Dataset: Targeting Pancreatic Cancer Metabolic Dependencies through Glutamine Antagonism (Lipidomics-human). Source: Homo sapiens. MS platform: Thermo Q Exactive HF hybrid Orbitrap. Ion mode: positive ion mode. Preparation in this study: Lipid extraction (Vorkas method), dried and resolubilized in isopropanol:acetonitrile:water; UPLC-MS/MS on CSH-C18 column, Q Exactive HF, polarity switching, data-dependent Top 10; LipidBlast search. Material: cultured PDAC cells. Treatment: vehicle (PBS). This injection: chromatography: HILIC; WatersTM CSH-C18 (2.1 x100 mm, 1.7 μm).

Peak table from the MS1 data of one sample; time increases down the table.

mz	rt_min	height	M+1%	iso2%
304.9363	12.78	3.1e4	-	-
170.9254	12.78	3.0e4	-	-
154.9480	12.78	2.6e4	-	-
236.8969	12.78	2.5e4	-	-
204.9009	12.78	2.5e4	-	-
324.0585	12.81	2.8e4	-	-
77.7657	12.81	2.4e4	-	-
870.1796	12.83	1.0e5	-	-
870.0368	12.83	9.9e4	-	-
158.1289	12.83	8.8e4	-	-
870.3223	12.83	8.2e4	-	-
121.4698	12.88	2.8e4	-	-
139.0482	12.88	2.6e4	-	-
98.0097	12.88	2.5e4	-	-
130.9330	12.90	1.5e5	-	-
212.0402	12.90	3.9e4	-	-
156.0420	12.90	3.1e4	-	-
115.0950	12.90	2.1e4	-	-
165.0499	12.90	1.9e4	-	-
869.8937	12.93	1.0e5	-	-
100.0248	12.93	8.1e4	-	-
123.0158	12.93	3.2e4	-	-
357.0547	12.95	2.5e4	-	-
127.1232	12.95	2.5e4	-	-
121.5147	12.95	2.4e4	-	-
156.1117	12.97	2.5e4	-	-
874.3227	12.97	2.3e4	-	-
109.0288	12.99	5.5e4	-	-
212.1505	12.99	4.2e4	-	-
139.0472	12.99	3.5e4	-	-
98.0092	12.99	3.3e4	-	-
243.0263	12.99	3.1e4	-	-
247.9602	12.99	2.3e4	-	-
874.7514	12.99	2.1e4	-	-
121.4689	13.02	2.9e4	-	-
121.5133	13.02	2.7e4	-	-
874.0374	13.02	2.2e4	-	-
77.7657	13.04	2.2e4	-	-
874.1802	13.06	2.6e4	-	-
874.6087	13.06	2.1e4	-	-
123.0166	13.08	2.8e4	-	-
255.0284	13.08	2.7e4	-	-
97.9748	13.08	2.7e4	-	-
214.0021	13.08	2.4e4	-	-
156.0425	13.08	2.1e4	-	-
156.1128	13.08	2.0e4	-	-
874.4662	13.11	3.4e4	-	-
123.0649	13.11	3.1e4	-	-
235.9838	13.11	2.0e4	-	-
136.9499	13.15	2.2e4	-	-
179.0485	13.15	2.2e4	-	-
756.4073	13.15	2.1e4	-	-
286.9845	13.27	2.1e4	-	-
88.0222	13.29	4.3e4	-	-
205.0818	13.29	4.0e4	-	-
212.0386	13.31	4.1e4	-	-
284.9877	13.31	3.3e4	-	-
138.9884	13.31	3.2e4	-	-
97.9742	13.31	3.0e4	-	-
406.0117	13.31	2.9e4	-	-
126.0343	13.31	2.4e4	-	-
144.9503	13.31	2.0e4	-	-
97.0289	13.34	5.6e4	-	-
422.0349	13.36	9.4e4	9	-
121.4685	13.36	3.0e4	-	-
245.0563	13.36	2.9e4	-	-
85.0893	13.36	2.4e4	-	-
77.7650	13.36	2.3e4	-	-
584.0874	13.38	8.9e4	-	-
77.7428	13.38	2.4e4	-	-
250.0506	13.40	1.2e5	-	-
161.1285	13.40	2.0e4	-	-
399.0800	13.43	1.3e5	13	-
383.1151	13.43	7.6e4	12	-
198.0973	13.43	7.3e4	-	-
203.2747	13.43	4.1e4	-	-
219.0170	13.43	2.7e4	-	-
93.6024	13.43	2.4e4	-	-
437.0266	13.43	2.3e4	-	-
193.0948	13.43	2.0e4	-	-
259.0098	13.45	9.5e4	-	-
243.0324	13.45	7.2e4	-	-
383.1026	13.45	5.4e4	-	-
285.0925	13.45	4.7e4	-	-
300.0360	13.45	4.2e4	-	-
122.0273	13.45	3.8e4	-	-
300.0235	13.45	2.9e4	-	-
421.0619	13.45	2.5e4	-	-
163.9879	13.45	2.2e4	-	-
316.0008	13.45	2.2e4	-	-
421.0489	13.45	2.0e4	-	-
287.0633	13.47	8.3e4	-	-
77.7411	13.47	2.4e4	-	-
203.0016	13.47	2.4e4	-	-
203.1059	13.47	2.1e4	-	-
280.9916	13.47	1.9e4	-	-
121.5113	13.49	3.0e4	-	-
121.4658	13.49	2.9e4	-	-
121.9664	13.49	2.2e4	-	-
203.2764	13.52	2.8e4	-	-
123.0657	13.52	2.7e4	-	-
101.1078	13.54	1.2e5	-	-
145.0134	13.54	2.1e4	-	-
108.0811	13.56	2.2e4	-	-
203.1714	13.58	3.1e4	-	-
121.5101	13.58	2.8e4	-	-
191.0662	13.58	2.7e4	-	-
212.0396	13.61	4.0e4	-	-
144.9507	13.61	2.0e4	-	-
85.0767	13.65	6.4e4	-	-
74.0720	13.65	5.7e4	-	-
427.0940	13.68	3.4e4	-	-
77.7647	13.68	2.4e4	-	-
431.1012	13.68	2.4e4	-	-
77.7420	13.68	2.3e4	-	-
199.0753	13.68	2.2e4	-	-
211.9522	13.70	2.2e4	-	-
100.0248	13.72	7.0e4	-	-
121.5120	13.72	2.9e4	-	-
139.0479	13.75	3.6e4	-	-
212.0407	13.75	2.9e4	-	-
125.1075	13.77	3.5e4	-	-
77.7646	13.77	2.3e4	-	-
163.9879	13.79	2.1e4	-	-
130.0500	13.81	5.0e4	-	-
165.0678	13.84	7.9e4	-	-
350.1550	13.84	6.4e4	10	-
87.0923	13.84	5.9e4	-	-
121.4661	13.84	2.7e4	-	-
327.0792	13.84	2.1e4	-	-
121.4880	13.84	2.0e4	-	-
84.0451	13.86	4.9e4	-	-
508.0019	13.91	2.2e4	-	-
138.9881	13.93	3.8e4	-	-
128.9537	13.95	6.1e4	-	-
97.9742	13.95	3.4e4	-	-
123.0157	13.95	3.1e4	-	-
211.9521	13.95	2.9e4	-	-
77.7417	13.95	2.2e4	-	-
137.9840	13.97	1.0e5	-	-
195.9262	13.97	2.6e4	-	-
199.0059	13.97	2.4e4	-	-
869.8946	13.97	2.2e4	-	-
181.0309	14.02	4.9e4	-	-
121.4670	14.02	2.5e4	-	-
195.9259	14.07	2.1e4	-	-
162.9292	14.09	5.8e4	-	-
236.9523	14.09	3.7e4	-	-
154.9479	14.09	3.2e4	-	-
247.9604	14.09	2.9e4	-	-
121.4682	14.09	2.8e4	-	-
77.7422	14.09	2.3e4	-	-
245.9271	14.09	2.3e4	-	-
229.9499	14.09	2.1e4	-	-
96.9579	14.11	1.3e5	-	-
212.9858	14.11	1.0e5	-	-
100.0248	14.11	8.0e4	-	-
195.9745	14.11	7.3e4	-	-
304.9363	14.11	4.9e4	-	-
236.8969	14.11	3.6e4	-	-
202.9216	14.11	2.8e4	-	-
220.9194	14.11	2.5e4	-	-
188.9234	14.11	2.4e4	-	-
77.7650	14.11	2.3e4	-	-
263.9098	14.11	2.1e4	-	-
220.9748	14.11	2.0e4	-	-
231.9827	14.11	2.0e4	-	-
122.0066	14.13	5.1e4	12	-
170.9255	14.16	4.1e4	-	-
98.0097	14.16	2.9e4	-	-
204.9009	14.18	3.8e4	-	-
121.5127	14.18	2.6e4	-	-
77.7432	14.18	2.1e4	-	-
124.0436	14.20	8.0e4	-	-
136.9499	14.20	2.6e4	-	-
100.0248	14.32	8.1e4	-	-
238.0378	14.32	7.3e4	-	-
97.9743	14.32	3.3e4	-	-
77.7658	14.34	2.5e4	-	-
250.0507	14.41	3.7e4	-	-
121.4684	14.41	2.7e4	-	-
651.1046	14.41	1.9e4	-	-
138.9883	14.44	3.4e4	-	-
326.0560	14.44	3.3e4	28	-
357.0124	14.44	2.5e4	-	-
307.5843	14.46	1.7e5	-	-
345.0291	14.46	2.3e4	-	-
484.2754	14.46	2.1e4	-	-
234.0769	14.49	1.4e5	7	-
74.1084	14.49	6.7e4	-	-
675.0716	14.49	3.9e4	33	68
308.0818	14.49	3.6e4	-	-
121.5125	14.49	2.6e4	-	-
338.0395	14.49	2.3e4	-	-
74.0856	14.51	7.0e4	-	-
308.0804	14.51	3.9e4	-	-
77.7424	14.53	2.2e4	-	-
121.4907	14.56	2.0e4	-	-
97.9747	14.60	2.6e4	-	-
138.9891	14.60	2.6e4	-	-
